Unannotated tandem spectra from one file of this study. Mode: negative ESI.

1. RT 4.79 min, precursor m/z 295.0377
295.038 100

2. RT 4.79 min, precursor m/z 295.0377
259.061 100

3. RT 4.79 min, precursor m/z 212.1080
182.061 10
212.108 100

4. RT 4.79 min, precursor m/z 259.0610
59.014 7
109.030 11
137.024 10
153.019 8
244.037 26
259.059 100

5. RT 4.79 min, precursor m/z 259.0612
244.038 7
259.061 100

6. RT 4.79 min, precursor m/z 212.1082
182.061 10
212.108 100

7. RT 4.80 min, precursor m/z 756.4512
241.156 6
270.219 7
309.230 6
327.240 13
396.262 11
638.425 19
664.437 7
690.420 5
708.431 7
726.441 12
738.441 6
756.452 100

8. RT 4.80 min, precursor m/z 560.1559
560.156 100

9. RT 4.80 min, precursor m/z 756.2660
560.156 100
561.159 34
562.162 7
756.266 51

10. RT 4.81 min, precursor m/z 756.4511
241.156 8
270.219 6
309.230 7
327.240 15
396.261 12
638.425 18
664.439 7
708.432 8
726.442 11
738.442 6
756.452 100

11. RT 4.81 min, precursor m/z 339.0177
339.018 100

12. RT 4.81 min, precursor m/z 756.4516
560.156 100
561.160 31
562.163 7
756.452 33

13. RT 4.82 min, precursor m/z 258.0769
258.077 100

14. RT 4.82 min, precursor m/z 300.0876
258.077 100
300.088 100

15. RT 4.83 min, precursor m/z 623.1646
623.165 100

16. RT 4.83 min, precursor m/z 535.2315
78.959 93
171.103 19
535.235 100

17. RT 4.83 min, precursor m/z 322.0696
258.077 2
300.088 100
301.091 17
322.070 4

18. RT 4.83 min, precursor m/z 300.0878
258.077 100
300.088 81

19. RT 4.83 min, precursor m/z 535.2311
535.231 100

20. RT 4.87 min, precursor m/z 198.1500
170.155 12
198.150 100

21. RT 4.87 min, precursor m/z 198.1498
195.103 46
196.106 6
198.150 100

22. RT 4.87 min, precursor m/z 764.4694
764.469 100

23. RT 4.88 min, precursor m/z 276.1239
276.124 100

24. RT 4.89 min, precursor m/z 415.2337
415.234 100

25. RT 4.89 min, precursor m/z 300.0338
300.034 100

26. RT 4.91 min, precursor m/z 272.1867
272.187 100

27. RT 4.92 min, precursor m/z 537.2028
493.213 66
537.197 100

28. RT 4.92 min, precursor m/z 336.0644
336.064 100

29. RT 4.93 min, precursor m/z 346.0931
346.093 100

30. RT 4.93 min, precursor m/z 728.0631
728.063 100

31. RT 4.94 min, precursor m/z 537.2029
336.064 100
337.068 17
338.061 31
339.065 6
537.203 5

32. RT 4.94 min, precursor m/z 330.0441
330.044 100

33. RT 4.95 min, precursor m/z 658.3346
658.335 100

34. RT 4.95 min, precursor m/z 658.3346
116.072 35
129.103 90
357.240 100

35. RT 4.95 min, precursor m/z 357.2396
357.240 100

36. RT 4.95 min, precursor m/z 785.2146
785.215 100

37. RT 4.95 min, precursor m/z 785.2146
79.957 3
80.965 13
406.962 12
426.968 100

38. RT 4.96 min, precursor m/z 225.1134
225.113 100

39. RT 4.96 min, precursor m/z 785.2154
79.957 3
80.965 12
406.962 11
426.968 100

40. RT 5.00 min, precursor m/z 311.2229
157.087 13
293.212 12
311.223 100

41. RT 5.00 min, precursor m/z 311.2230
242.176 25
311.223 100

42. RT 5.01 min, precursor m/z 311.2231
157.087 8
293.212 13
311.223 100

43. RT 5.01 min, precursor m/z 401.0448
401.045 100

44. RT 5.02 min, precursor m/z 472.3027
472.303 100

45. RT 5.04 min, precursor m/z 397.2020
397.202 100

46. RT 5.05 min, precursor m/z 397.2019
355.192 47
397.203 100

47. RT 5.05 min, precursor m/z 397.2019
355.191 8
397.203 100

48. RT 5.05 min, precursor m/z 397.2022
355.192 7
397.203 100

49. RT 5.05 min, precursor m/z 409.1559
152.996 7
340.086 15
409.156 100

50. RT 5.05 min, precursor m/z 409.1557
221.097 100
222.101 17
409.156 28

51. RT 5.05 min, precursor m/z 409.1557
155.038 24
224.035 11
340.086 13
409.156 100
